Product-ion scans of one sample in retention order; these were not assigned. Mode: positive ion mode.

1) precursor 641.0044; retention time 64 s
-----
602.018 : 100,
141.023 : 39,
539.255 : 32,
598.042 : 31,
310.987 : 31,
142.014 : 29,
491.200 : 29,
539.931 : 26,
351.147 : 25,
344.826 : 24,
283.132 : 24,
427.069 : 23,
639.007 : 22,
312.088 : 21,
438.996 : 21,
518.046 : 21,
563.199 : 21,
170.028 : 20,
545.039 : 20,
455.993 : 19,
582.022 : 18,
364.128 : 18
-----

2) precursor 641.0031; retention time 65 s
-----
602.026 : 100,
603.016 : 42,
350.908 : 32,
540.006 : 26,
383.002 : 24,
319.989 : 22,
582.025 : 21,
326.955 : 20,
457.152 : 20,
324.007 : 17,
343.019 : 17,
420.072 : 17,
444.048 : 17,
393.915 : 16,
603.183 : 16,
549.189 : 16,
538.001 : 15,
485.973 : 14,
519.064 : 14,
601.963 : 12,
292.113 : 12,
604.635 : 10
-----

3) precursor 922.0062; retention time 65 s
-----
922.011 : 100,
299.148 : 20,
163.084 : 18,
447.016 : 15,
492.986 : 13,
675.607 : 11,
742.046 : 11,
630.042 : 10,
791.012 : 10,
462.895 : 9,
684.106 : 8,
892.350 : 7,
789.010 : 6,
644.032 : 6,
551.978 : 6,
328.105 : 5
-----

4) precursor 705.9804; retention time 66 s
-----
705.983 : 100,
644.011 : 91,
602.024 : 63,
143.033 : 23,
517.859 : 22,
526.092 : 19,
622.023 : 18,
645.008 : 17,
428.983 : 16,
366.083 : 16,
562.018 : 16,
685.969 : 16,
497.023 : 15,
381.070 : 15,
327.765 : 14,
347.060 : 14,
558.170 : 13,
199.000 : 13,
423.177 : 12,
401.156 : 12,
456.981 : 12,
411.919 : 12
-----

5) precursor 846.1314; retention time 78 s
-----
225.110 : 100,
644.010 : 21,
226.111 : 11,
645.010 : 10,
235.088 : 8,
295.145 : 8,
211.133 : 6,
571.589 : 6,
536.866 : 5,
694.968 : 5,
705.977 : 5,
808.002 : 5,
624.889 : 5,
227.125 : 5,
452.952 : 4,
682.076 : 4,
659.987 : 4,
670.914 : 4,
674.094 : 4,
268.868 : 3,
728.941 : 3,
622.032 : 3
-----

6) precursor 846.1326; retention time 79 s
-----
225.111 : 100,
644.008 : 25,
226.126 : 16,
225.084 : 13,
488.907 : 11,
412.851 : 11,
692.386 : 9,
403.957 : 9,
172.063 : 9,
416.029 : 8,
526.959 : 8,
666.952 : 8,
533.656 : 8,
360.910 : 7,
320.138 : 7,
580.090 : 7,
227.102 : 7,
637.506 : 6,
397.823 : 6,
641.317 : 6,
645.014 : 6,
827.875 : 5
-----

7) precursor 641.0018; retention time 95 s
-----
602.025 : 100,
641.002 : 21,
455.994 : 18,
590.738 : 17,
582.010 : 15,
578.644 : 14,
599.370 : 14,
512.142 : 14,
416.083 : 13,
522.835 : 13,
289.948 : 12,
517.974 : 12,
363.097 : 11,
602.999 : 11,
622.054 : 11,
213.011 : 10,
483.052 : 10,
469.043 : 10,
506.868 : 10,
508.974 : 10,
346.005 : 9,
355.076 : 8
-----

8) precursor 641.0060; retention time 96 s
-----
602.020 : 100,
391.968 : 46,
248.901 : 42,
320.994 : 36,
641.013 : 35,
584.113 : 31,
419.410 : 25,
388.964 : 23,
545.029 : 23,
417.052 : 22,
602.089 : 22,
472.992 : 21,
582.013 : 21,
598.242 : 20,
396.244 : 20,
436.988 : 19,
455.018 : 11,
574.150 : 11
-----

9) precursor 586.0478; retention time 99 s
-----
558.019 : 100,
586.049 : 21,
413.971 : 14,
236.016 : 14,
559.040 : 14,
475.997 : 14,
475.959 : 12,
429.180 : 11,
200.069 : 11,
212.036 : 11,
493.017 : 11,
479.113 : 10,
271.029 : 10,
495.993 : 9,
393.964 : 9,
285.944 : 9,
419.051 : 8,
279.063 : 8,
494.002 : 8,
239.108 : 8,
351.951 : 7,
433.985 : 7
-----

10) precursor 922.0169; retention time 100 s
-----
922.015 : 100,
789.982 : 20,
615.087 : 14,
300.043 : 13,
613.989 : 13,
759.980 : 13,
320.040 : 12,
305.138 : 11,
303.064 : 10,
800.682 : 10,
596.910 : 10,
560.038 : 8,
524.953 : 8,
681.029 : 8,
664.827 : 8,
600.879 : 7,
622.055 : 7,
442.010 : 7,
727.926 : 7,
514.950 : 6,
711.952 : 6,
303.099 : 5
-----

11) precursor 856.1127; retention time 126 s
-----
644.019 : 100,
622.023 : 42,
645.044 : 21,
757.948 : 18,
696.926 : 16,
645.001 : 14,
521.854 : 14,
239.126 : 13,
306.934 : 13,
644.098 : 13,
646.038 : 13,
695.955 : 11,
705.997 : 10,
383.827 : 10,
763.270 : 9,
599.084 : 8,
691.847 : 8,
671.770 : 8,
414.337 : 8,
283.955 : 7,
466.887 : 5
-----

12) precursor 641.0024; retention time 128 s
-----
602.020 : 100,
603.020 : 32,
511.801 : 21,
369.099 : 21,
641.000 : 20,
352.962 : 19,
490.779 : 19,
519.001 : 19,
338.993 : 17,
604.018 : 17,
575.867 : 15,
413.170 : 15,
540.033 : 15,
622.030 : 14,
522.173 : 14,
578.886 : 13,
214.925 : 13,
526.103 : 13,
585.210 : 13,
582.004 : 12,
637.997 : 11,
539.998 : 11
-----

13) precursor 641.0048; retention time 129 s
-----
602.021 : 100,
211.133 : 21,
603.044 : 15,
231.059 : 14,
253.042 : 14,
342.240 : 13,
331.211 : 13,
505.163 : 13,
528.528 : 13,
305.068 : 12,
540.016 : 12,
427.947 : 12,
582.033 : 12,
384.973 : 12,
581.090 : 12,
404.315 : 10,
606.088 : 9,
637.963 : 8,
593.612 : 8,
580.002 : 7,
602.074 : 7,
623.032 : 6
-----

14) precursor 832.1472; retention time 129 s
-----
211.131 : 100,
212.135 : 20,
644.019 : 17,
705.988 : 6,
469.060 : 4,
210.872 : 4,
645.034 : 4,
214.913 : 4,
121.067 : 4,
457.147 : 4,
327.087 : 3,
331.970 : 3,
515.100 : 3,
441.042 : 3,
622.033 : 3,
602.934 : 3,
362.066 : 3,
415.028 : 3,
610.900 : 3,
531.931 : 2,
690.994 : 2,
706.980 : 2
-----

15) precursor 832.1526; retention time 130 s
-----
211.132 : 100,
212.135 : 20,
644.006 : 17,
645.011 : 8,
622.028 : 6,
596.591 : 4,
540.020 : 3,
213.139 : 3,
412.500 : 3,
695.958 : 3,
797.207 : 2
-----

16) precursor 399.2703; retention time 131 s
-----
211.133 : 100,
212.132 : 12,
136.084 : 7,
374.980 : 7,
251.019 : 7,
300.034 : 6,
314.215 : 6,
272.109 : 6,
247.104 : 5,
141.001 : 5,
331.943 : 5,
246.917 : 5,
267.966 : 5,
383.018 : 4,
249.084 : 4,
195.101 : 4,
227.925 : 3,
109.102 : 3,
268.997 : 3,
292.118 : 2
-----

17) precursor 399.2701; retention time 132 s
-----
211.132 : 100,
211.160 : 12,
273.152 : 11,
115.962 : 10,
371.076 : 9,
209.113 : 9,
271.110 : 9,
133.976 : 9,
250.940 : 8,
283.081 : 8,
161.078 : 8,
191.076 : 8,
212.136 : 7,
228.976 : 7,
109.970 : 7,
153.132 : 7,
259.062 : 6,
337.121 : 5,
320.960 : 5
-----

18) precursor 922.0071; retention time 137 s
-----
922.010 : 100,
721.520 : 21,
374.180 : 19,
368.997 : 16,
755.303 : 15,
321.065 : 14,
789.812 : 14,
591.493 : 14,
885.214 : 13,
249.032 : 13,
655.179 : 13,
429.145 : 12,
533.639 : 12,
253.129 : 12,
373.189 : 12,
303.132 : 11,
698.765 : 11,
620.018 : 11,
666.884 : 11,
330.986 : 11,
757.945 : 11,
880.888 : 11
-----

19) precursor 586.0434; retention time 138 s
-----
558.015 : 100,
586.043 : 47,
559.019 : 19,
132.984 : 17,
324.832 : 14,
183.004 : 13,
230.961 : 13,
447.211 : 12,
309.104 : 12,
122.990 : 12,
361.990 : 12,
507.130 : 12,
413.976 : 12,
311.170 : 11,
505.875 : 11,
328.019 : 11,
393.971 : 11,
477.033 : 11,
269.278 : 10,
373.966 : 10,
583.242 : 10,
309.161 : 10
-----

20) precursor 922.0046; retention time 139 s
-----
922.007 : 100,
164.085 : 16,
302.116 : 15,
622.018 : 15,
345.035 : 13,
406.940 : 13,
529.081 : 12,
735.147 : 12,
568.955 : 11,
739.159 : 11,
744.037 : 11,
539.958 : 11,
647.605 : 11,
337.109 : 10,
702.932 : 10,
303.066 : 10,
602.000 : 9,
700.237 : 9,
855.130 : 8,
303.122 : 8,
495.871 : 8,
217.953 : 8
-----

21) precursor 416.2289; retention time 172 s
-----
216.125 : 100,
159.067 : 27,
416.224 : 25,
202.106 : 21,
123.118 : 16,
169.084 : 13,
221.023 : 13,
194.972 : 13,
242.139 : 11,
102.104 : 11,
259.131 : 11,
99.043 : 11,
370.324 : 10,
215.046 : 9,
218.059 : 9,
241.120 : 9,
414.261 : 9,
396.324 : 8,
179.182 : 8,
330.102 : 8,
414.162 : 8,
255.106 : 7
-----

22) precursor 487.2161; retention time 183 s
-----
487.216 : 100,
218.115 : 23,
335.093 : 15,
301.009 : 8,
239.102 : 8,
291.221 : 8,
137.119 : 7,
321.039 : 7,
219.080 : 6,
236.106 : 6,
252.178 : 6,
178.133 : 6,
431.145 : 6,
141.046 : 6,
173.057 : 5,
206.081 : 5,
257.082 : 5,
485.227 : 5,
422.204 : 5,
224.117 : 5,
461.160 : 5,
201.129 : 5
-----

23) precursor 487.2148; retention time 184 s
-----
197.051 : 100,
450.336 : 90,
222.158 : 85,
228.081 : 84,
125.061 : 83,
147.085 : 81,
135.996 : 79,
403.099 : 77,
485.203 : 77,
283.146 : 76,
358.119 : 76,
185.135 : 74,
322.188 : 74,
215.106 : 72,
241.113 : 72,
265.081 : 72,
373.969 : 69,
173.064 : 69,
176.120 : 69,
173.081 : 67,
422.180 : 67,
416.234 : 66
-----

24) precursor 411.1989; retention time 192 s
-----
411.199 : 100,
351.182 : 20,
333.170 : 17,
233.156 : 16,
197.047 : 14,
301.104 : 12,
380.003 : 11,
192.060 : 10,
309.152 : 10,
393.208 : 9,
109.066 : 9,
277.058 : 9,
175.113 : 8,
286.104 : 8,
352.174 : 8,
179.144 : 8,
173.070 : 8,
352.209 : 8,
377.170 : 8,
193.046 : 8,
251.166 : 8,
334.194 : 8
-----

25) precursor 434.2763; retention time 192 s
-----
233.153 : 100,
215.143 : 34,
197.133 : 25,
293.174 : 23,
294.177 : 17,
157.108 : 15,
160.122 : 15,
234.152 : 15,
119.086 : 15,
155.083 : 13,
276.167 : 10,
255.011 : 9,
107.087 : 9,
110.067 : 9,
191.143 : 9,
175.116 : 9,
275.154 : 9,
277.112 : 8,
371.204 : 8,
432.257 : 8,
194.051 : 8,
241.044 : 8
-----

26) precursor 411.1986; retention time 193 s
-----
411.195 : 100,
351.171 : 16,
101.062 : 15,
193.088 : 12,
225.133 : 11,
266.100 : 11,
254.074 : 11,
181.994 : 10,
127.040 : 10,
206.104 : 10,
258.013 : 10,
341.122 : 10,
155.983 : 10,
197.073 : 10,
253.076 : 9,
300.165 : 9,
229.196 : 9,
282.101 : 9,
190.047 : 9,
349.160 : 9,
173.091 : 9,
204.054 : 9
-----

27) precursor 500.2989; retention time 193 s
-----
500.306 : 100,
456.309 : 29,
484.304 : 26,
105.073 : 22,
482.278 : 20,
349.175 : 18,
223.115 : 16,
255.107 : 16,
121.105 : 16,
144.099 : 16,
214.154 : 15,
259.144 : 15,
233.079 : 14,
141.132 : 14,
174.103 : 14,
221.140 : 13,
163.039 : 13,
133.078 : 13,
454.187 : 13,
483.277 : 13,
207.122 : 12,
134.092 : 12
-----

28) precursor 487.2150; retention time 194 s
-----
487.218 : 100,
335.100 : 12,
355.177 : 5,
109.042 : 3,
119.091 : 3,
107.051 : 3,
351.175 : 3,
356.085 : 3,
189.056 : 3,
198.137 : 3,
456.182 : 3,
147.069 : 3,
202.091 : 3,
301.007 : 3,
213.092 : 2,
273.059 : 2,
319.071 : 2,
355.135 : 2,
393.252 : 2,
191.072 : 2,
239.144 : 2,
250.978 : 2
-----

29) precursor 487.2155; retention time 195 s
-----
487.214 : 100,
335.094 : 23,
139.112 : 8,
185.134 : 8,
193.091 : 7,
311.169 : 6,
145.099 : 6,
152.039 : 6,
485.276 : 6,
279.154 : 5,
395.164 : 5,
403.198 : 5,
201.922 : 5,
219.074 : 5,
238.124 : 5,
237.166 : 5,
283.119 : 5,
471.220 : 5,
173.051 : 5,
305.105 : 5,
333.177 : 5,
369.119 : 5
-----

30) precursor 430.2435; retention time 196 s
-----
216.125 : 100,
159.066 : 40,
123.121 : 11,
115.041 : 9,
217.126 : 8,
99.044 : 7,
102.092 : 7,
430.240 : 5,
101.025 : 4,
242.138 : 3,
161.068 : 2,
222.039 : 2,
124.121 : 2
-----

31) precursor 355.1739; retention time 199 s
-----
355.176 : 100,
167.086 : 16,
187.111 : 15,
128.071 : 14,
262.123 : 14,
193.055 : 12,
198.109 : 12,
179.093 : 12,
211.081 : 12,
253.045 : 12,
197.118 : 11,
137.086 : 11,
317.131 : 11,
268.090 : 11,
159.121 : 11,
197.086 : 11,
157.019 : 10,
171.122 : 10,
210.959 : 10,
165.053 : 10,
105.064 : 10,
131.083 : 10
-----

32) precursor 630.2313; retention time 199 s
-----
177.032 : 100,
145.064 : 52,
130.051 : 39,
306.076 : 33,
229.125 : 31,
288.066 : 31,
199.069 : 25,
157.101 : 21,
308.081 : 17,
326.048 : 16,
146.067 : 16,
233.202 : 15,
461.757 : 14,
351.197 : 14,
343.162 : 13,
213.032 : 13,
428.073 : 13,
339.252 : 12,
156.942 : 12,
294.208 : 12,
319.146 : 12,
160.013 : 12
-----

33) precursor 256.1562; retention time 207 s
-----
154.124 : 100,
109.068 : 46,
137.097 : 33,
136.113 : 24,
109.100 : 18,
111.118 : 17,
121.092 : 16,
110.072 : 16,
205.022 : 14,
95.050 : 14,
155.090 : 14,
138.100 : 12,
152.074 : 12,
130.121 : 11,
173.894 : 10,
154.092 : 10,
197.143 : 10,
210.120 : 9,
113.028 : 7,
230.049 : 7,
208.020 : 7,
231.125 : 7
-----

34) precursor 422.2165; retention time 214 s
-----
128.072 : 100,
422.222 : 56,
100.075 : 53,
211.103 : 30,
376.213 : 27,
377.227 : 27,
303.999 : 23,
130.072 : 23,
293.157 : 20,
276.163 : 20,
149.022 : 19,
362.204 : 19,
163.011 : 18,
96.041 : 17,
347.051 : 17,
341.117 : 17,
116.072 : 17,
291.147 : 17,
149.097 : 16,
151.046 : 16,
129.052 : 16,
114.064 : 16
-----

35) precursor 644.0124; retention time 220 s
-----
602.021 : 100,
468.225 : 30,
413.210 : 24,
598.300 : 19,
284.086 : 19,
311.169 : 18,
105.035 : 18,
264.984 : 17,
106.979 : 17,
237.061 : 17,
450.100 : 17,
161.096 : 16,
374.142 : 16,
98.033 : 16,
201.079 : 16,
208.998 : 16,
301.070 : 15,
161.061 : 15,
236.071 : 15,
276.065 : 14,
215.082 : 14,
291.179 : 14
-----

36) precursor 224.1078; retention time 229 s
-----
105.036 : 100,
106.036 : 23,
95.087 : 10,
128.066 : 9,
105.072 : 8,
166.964 : 8,
174.107 : 8,
121.103 : 8,
97.971 : 7,
212.086 : 7,
150.069 : 7,
140.119 : 7,
147.076 : 6,
165.056 : 6,
177.166 : 6,
167.035 : 6,
187.016 : 5,
190.052 : 4
-----

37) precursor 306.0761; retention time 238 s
-----
306.075 : 100,
263.057 : 29,
264.062 : 9,
291.051 : 8,
135.047 : 3,
124.049 : 3,
116.971 : 3,
110.027 : 3,
144.076 : 3,
157.082 : 2,
198.065 : 2,
248.072 : 2,
98.962 : 2,
198.108 : 2,
293.061 : 2,
292.057 : 2,
284.029 : 2,
212.048 : 2,
275.074 : 2,
166.081 : 2,
265.071 : 2,
159.038 : 2
-----

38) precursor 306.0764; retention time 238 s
-----
306.076 : 100,
263.057 : 46,
291.052 : 21,
264.057 : 7,
263.023 : 2,
133.099 : 2,
292.052 : 2,
235.064 : 2,
293.063 : 2,
121.066 : 2,
159.117 : 2,
224.847 : 2,
120.089 : 2,
219.063 : 2,
191.107 : 2,
204.069 : 2,
199.102 : 2,
178.066 : 2,
261.092 : 2,
157.083 : 2,
181.023 : 2,
233.038 : 2
-----

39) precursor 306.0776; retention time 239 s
-----
306.078 : 100,
263.059 : 57,
291.055 : 23,
264.071 : 11,
235.063 : 7,
192.122 : 4,
263.023 : 4,
229.124 : 4,
292.055 : 3,
181.046 : 3,
165.153 : 3,
263.118 : 3,
181.114 : 3,
141.069 : 3,
158.936 : 3,
187.089 : 3,
150.103 : 3,
241.146 : 3,
188.156 : 3,
161.131 : 3,
163.100 : 3,
235.035 : 3
-----

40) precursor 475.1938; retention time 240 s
-----
475.195 : 100,
205.045 : 45,
209.124 : 38,
173.138 : 32,
132.079 : 25,
183.121 : 20,
130.078 : 17,
169.050 : 17,
192.096 : 17,
389.007 : 17,
111.052 : 17,
121.103 : 17,
159.121 : 16,
201.066 : 16,
395.290 : 16,
143.088 : 15,
157.105 : 15,
125.100 : 15,
323.227 : 15,
119.089 : 15,
313.217 : 15,
175.119 : 14
-----

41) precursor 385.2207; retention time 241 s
-----
385.222 : 100,
216.095 : 12,
135.044 : 11,
187.107 : 10,
173.132 : 10,
287.135 : 10,
243.017 : 9,
124.966 : 9,
143.077 : 8,
229.084 : 8,
136.077 : 8,
163.079 : 8,
325.972 : 8,
151.040 : 8,
155.106 : 8,
168.139 : 7,
237.124 : 7,
240.072 : 7,
157.103 : 7,
161.064 : 7,
206.081 : 7,
289.145 : 7
-----

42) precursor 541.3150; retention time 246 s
-----
191.068 : 100,
257.158 : 95,
95.086 : 94,
193.076 : 84,
106.079 : 82,
183.083 : 82,
178.092 : 77,
282.144 : 77,
213.159 : 76,
215.140 : 76,
539.302 : 72,
498.189 : 68,
173.115 : 67,
209.112 : 66,
237.059 : 65,
195.100 : 64,
229.144 : 64,
427.172 : 64,
119.094 : 63,
313.168 : 63,
202.098 : 63,
257.107 : 63
-----

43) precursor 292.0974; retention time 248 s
-----
277.075 : 100,
292.100 : 79,
248.072 : 53,
276.066 : 41,
249.073 : 24,
278.074 : 15,
260.071 : 13,
290.216 : 9,
231.068 : 9,
219.073 : 8,
187.052 : 8,
177.083 : 8,
123.123 : 7,
159.078 : 7,
97.972 : 7,
220.064 : 7,
130.081 : 6,
187.067 : 6,
143.084 : 6,
218.071 : 6,
171.121 : 6,
149.025 : 6
-----

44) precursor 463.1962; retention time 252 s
-----
193.088 : 100,
211.100 : 70,
137.062 : 65,
192.080 : 44,
181.088 : 32,
194.096 : 29,
155.073 : 26,
167.071 : 22,
221.122 : 17,
165.093 : 16,
212.100 : 13,
153.092 : 13,
195.097 : 12,
206.092 : 11,
183.074 : 11,
180.073 : 11,
138.061 : 11,
209.086 : 8,
182.085 : 8,
139.068 : 7,
330.999 : 7,
183.118 : 7
-----

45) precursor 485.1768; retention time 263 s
-----
209.119 : 100,
178.102 : 31,
181.091 : 23,
216.078 : 21,
159.121 : 20,
182.099 : 20,
232.072 : 19,
210.121 : 18,
159.069 : 18,
135.080 : 16,
165.099 : 15,
194.101 : 15,
294.110 : 14,
179.060 : 14,
111.052 : 14,
157.096 : 13,
150.068 : 13,
169.056 : 13,
233.159 : 13,
187.144 : 12,
263.184 : 12,
293.096 : 12
-----

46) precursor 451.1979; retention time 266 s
-----
209.119 : 100,
181.088 : 31,
194.099 : 25,
178.100 : 22,
168.079 : 16,
185.100 : 15,
179.072 : 14,
177.094 : 13,
111.086 : 11,
162.070 : 10,
323.124 : 9,
119.094 : 9,
95.088 : 9,
123.046 : 8,
269.232 : 8,
433.207 : 8,
327.220 : 7,
165.051 : 7,
213.162 : 7,
117.070 : 7,
154.061 : 7,
148.057 : 7
-----

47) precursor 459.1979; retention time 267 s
-----
205.048 : 100,
459.205 : 48,
227.110 : 17,
206.052 : 17,
250.081 : 15,
119.088 : 13,
179.077 : 12,
269.230 : 11,
205.015 : 10,
189.041 : 10,
251.085 : 10,
131.089 : 9,
133.061 : 9,
293.161 : 9,
229.133 : 9,
211.119 : 8,
120.064 : 8,
162.063 : 8,
137.137 : 7,
109.001 : 7,
161.015 : 7,
274.202 : 7
-----

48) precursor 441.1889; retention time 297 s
-----
232.072 : 100,
441.188 : 36,
233.079 : 16,
217.049 : 7,
210.124 : 6,
209.117 : 5,
426.171 : 5,
147.121 : 4,
229.084 : 4,
217.079 : 4,
107.091 : 3,
410.173 : 3,
170.084 : 3,
211.117 : 3,
162.067 : 3,
430.196 : 3,
168.087 : 3,
268.052 : 3,
355.067 : 2,
151.067 : 2,
194.088 : 2,
232.117 : 2
-----

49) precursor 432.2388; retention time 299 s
-----
121.065 : 100,
105.073 : 42,
147.119 : 32,
209.118 : 27,
245.079 : 24,
271.246 : 23,
340.197 : 22,
310.263 : 22,
213.166 : 21,
125.095 : 21,
193.087 : 21,
149.093 : 20,
208.107 : 20,
163.077 : 20,
248.055 : 19,
242.083 : 19,
129.053 : 18,
275.140 : 18,
209.093 : 18,
318.992 : 18,
386.233 : 17,
192.048 : 17
-----

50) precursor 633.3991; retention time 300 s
-----
471.346 : 100,
472.351 : 37,
473.357 : 16,
425.335 : 9,
191.185 : 6,
179.073 : 6,
235.168 : 5,
426.344 : 5,
253.162 : 5,
109.066 : 5,
471.279 : 5,
614.339 : 5,
209.113 : 5,
111.081 : 4,
237.163 : 4,
271.215 : 4,
113.090 : 4,
183.058 : 4,
218.117 : 4,
535.276 : 4,
117.073 : 4,
409.156 : 4
-----

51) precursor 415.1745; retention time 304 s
-----
209.121 : 100,
181.095 : 62,
194.093 : 50,
178.102 : 45,
168.081 : 44,
179.070 : 36,
193.094 : 32,
283.096 : 24,
235.173 : 23,
151.075 : 21,
241.093 : 20,
322.062 : 20,
231.068 : 20,
135.085 : 19,
156.096 : 18,
285.080 : 18,
105.071 : 18,
210.126 : 17,
212.152 : 17,
253.052 : 17,
313.210 : 17,
195.124 : 16
-----

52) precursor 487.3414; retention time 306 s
-----
487.344 : 100,
441.334 : 42,
205.165 : 18,
163.077 : 17,
109.071 : 16,
165.092 : 14,
233.163 : 14,
423.333 : 13,
173.135 : 12,
223.162 : 11,
337.210 : 10,
206.162 : 10,
121.104 : 9,
302.016 : 9,
451.286 : 9,
225.112 : 8,
143.093 : 8,
175.117 : 8,
187.207 : 8,
307.134 : 8,
159.127 : 8,
219.180 : 7
-----

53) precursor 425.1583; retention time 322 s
-----
216.079 : 100,
201.047 : 22,
131.083 : 21,
213.164 : 15,
283.054 : 15,
303.218 : 14,
215.104 : 14,
129.064 : 13,
223.084 : 13,
218.086 : 13,
269.097 : 13,
280.130 : 13,
349.152 : 12,
179.090 : 12,
209.114 : 11,
217.083 : 11,
252.273 : 11,
202.168 : 10,
293.183 : 10,
132.086 : 10,
319.284 : 10,
170.851 : 9
-----

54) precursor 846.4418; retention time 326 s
-----
415.211 : 100,
437.190 : 95,
135.080 : 75,
119.087 : 65,
136.082 : 20,
169.102 : 14,
456.172 : 14,
197.101 : 13,
209.129 : 13,
760.898 : 13,
222.144 : 12,
624.132 : 12,
508.244 : 12,
217.066 : 12,
187.146 : 11,
269.126 : 11,
438.208 : 11,
437.115 : 11,
305.187 : 11,
640.057 : 11,
137.091 : 11,
238.182 : 11
-----

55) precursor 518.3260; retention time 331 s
-----
184.073 : 100,
204.111 : 12,
99.045 : 12,
233.106 : 11,
195.141 : 11,
164.083 : 11,
364.196 : 10,
117.072 : 10,
269.149 : 10,
345.205 : 9,
187.154 : 9,
211.131 : 9,
246.122 : 9,
124.998 : 9,
249.094 : 9,
339.201 : 9,
385.302 : 9,
255.201 : 8,
171.040 : 8,
147.118 : 8,
439.295 : 8,
217.079 : 8
-----

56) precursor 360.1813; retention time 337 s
-----
149.060 : 100,
105.032 : 73,
143.052 : 60,
288.937 : 58,
207.119 : 54,
157.958 : 46,
234.061 : 44,
147.118 : 42,
197.015 : 41,
226.890 : 38,
308.004 : 38,
169.045 : 34,
163.131 : 33,
153.088 : 32,
160.119 : 31,
355.970 : 31,
157.105 : 28,
277.212 : 25,
142.093 : 19
-----

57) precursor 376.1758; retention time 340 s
-----
149.061 : 100,
105.033 : 19,
150.064 : 18,
193.091 : 4,
256.110 : 3,
191.154 : 3,
147.109 : 3,
170.074 : 3,
249.163 : 3,
212.042 : 3,
243.169 : 3,
145.098 : 2,
307.073 : 2,
278.140 : 2,
301.099 : 2,
251.097 : 2
-----

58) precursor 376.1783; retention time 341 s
-----
149.060 : 100,
105.035 : 21,
150.063 : 18,
193.090 : 11,
98.973 : 10,
161.093 : 8,
135.088 : 8,
194.093 : 8,
244.099 : 8,
270.012 : 7,
275.155 : 7,
317.179 : 7,
349.161 : 7,
236.895 : 7,
263.208 : 7,
147.037 : 7,
202.112 : 6,
311.294 : 6,
289.104 : 6,
99.041 : 6,
223.106 : 6,
347.163 : 6
-----

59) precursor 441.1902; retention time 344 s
-----
216.077 : 100,
163.082 : 16,
149.135 : 16,
95.086 : 15,
189.166 : 14,
399.327 : 14,
253.193 : 14,
137.028 : 13,
187.116 : 13,
275.183 : 13,
243.213 : 13,
168.090 : 12,
201.063 : 12,
299.261 : 12,
163.147 : 11,
159.119 : 11,
178.167 : 11,
191.180 : 11,
365.185 : 11,
125.084 : 11,
145.106 : 11,
193.089 : 11
-----

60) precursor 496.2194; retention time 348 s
-----
199.063 : 100,
225.072 : 63,
139.039 : 38,
151.041 : 29,
193.053 : 21,
441.297 : 21,
173.127 : 19,
123.040 : 17,
153.059 : 15,
141.052 : 14,
149.057 : 14,
215.150 : 14,
133.076 : 13,
165.060 : 12,
179.034 : 12,
193.084 : 12,
274.959 : 12,
179.062 : 12,
200.059 : 12,
269.122 : 12,
287.125 : 12,
166.061 : 12
-----

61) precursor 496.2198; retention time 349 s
-----
225.077 : 100,
199.062 : 51,
151.038 : 31,
139.038 : 25,
193.050 : 23,
192.076 : 21,
165.052 : 17,
197.085 : 14,
152.039 : 14,
163.076 : 14,
173.056 : 14,
457.237 : 13,
242.070 : 13,
165.073 : 13,
211.062 : 13,
96.061 : 12,
286.103 : 12,
333.140 : 12,
224.093 : 11,
246.141 : 11,
240.093 : 11,
235.145 : 11
-----

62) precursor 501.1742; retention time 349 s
-----
216.075 : 100,
457.238 : 32,
249.073 : 20,
337.311 : 12,
205.094 : 11,
193.089 : 11,
401.125 : 11,
240.119 : 10,
298.166 : 10,
163.116 : 9,
183.133 : 9,
227.127 : 9,
217.081 : 9,
173.141 : 9,
417.144 : 9,
474.205 : 9,
136.111 : 9,
129.072 : 8,
337.277 : 8,
197.174 : 8,
201.051 : 8,
244.112 : 8
-----

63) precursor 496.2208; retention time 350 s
-----
151.039 : 100,
199.064 : 66,
225.075 : 56,
179.033 : 43,
221.117 : 42,
165.056 : 35,
139.077 : 33,
197.075 : 33,
195.102 : 32,
151.151 : 28,
152.053 : 25,
193.055 : 23,
335.111 : 22,
139.042 : 20,
231.065 : 20,
211.065 : 20,
137.063 : 18,
383.154 : 18,
293.226 : 18,
128.066 : 17,
157.093 : 17,
195.128 : 17
-----

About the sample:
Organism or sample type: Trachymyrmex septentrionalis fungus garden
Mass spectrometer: maXis
Extract: DCM:MeOH 2:1
Material: fungus garden
Method: C18 UHPLC, maXis Q-TOF ESI
Project: 20180213 NSF FGA metadata MassIVE
Tags: Fungus-growing Ants, Trachymyrmex septentrionalis
